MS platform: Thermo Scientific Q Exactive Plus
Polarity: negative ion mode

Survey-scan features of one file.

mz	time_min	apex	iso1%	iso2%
375.1850	11.17	1.2e5	23	-
480.2964	11.17	9.8e4	48	-
879.5809	11.17	9.1e4	60	19
493.2243	11.18	5.6e5	28	-
535.1459	11.18	4.5e5	29	6
875.4702	11.18	2.5e5	91	-
263.1291	11.18	1.6e5	-	-
662.2977	11.18	1.5e5	58	-
556.2197	11.18	1.5e5	26	-
943.5283	11.18	1.2e5	52	-
341.1031	11.18	1.0e5	-	-
451.2702	11.19	1.7e5	28	-
528.2989	11.20	7.2e5	28	-
551.3052	11.20	5.2e5	33	-
553.3385	11.20	2.5e5	30	-
627.3751	11.20	9.5e4	38	-
663.3751	11.22	4.1e5	34	9
494.3126	11.22	1.5e5	27	-
521.3236	11.22	6.7e5	33	6
550.2459	11.23	4.3e5	31	-
718.3842	11.23	2.5e5	45	-
830.9254	11.23	2.4e5	96	-
263.6285	11.23	1.7e5	27	-
345.0618	11.23	1.3e5	-	-
126.0635	11.23	1.2e5	-	-
547.2948	11.23	1.0e5	26	-
531.2643	11.23	9.8e4	27	-
513.3436	11.24	4.9e5	31	7
397.2055	11.24	4.9e5	23	4
461.2396	11.24	4.4e5	21	-
438.1957	11.24	2.2e5	27	-
811.4723	11.24	1.9e5	42	-
1147.5409	11.24	1.7e5	-	-
649.3958	11.24	1.6e5	44	-
481.2444	11.25	1.4e5	29	-
531.2997	11.25	9.1e4	28	-
336.1599	11.26	6.8e5	38	-
467.2417	11.26	4.6e5	25	4
481.3172	11.26	1.3e5	30	-
379.0437	11.27	3.1e5	20	-
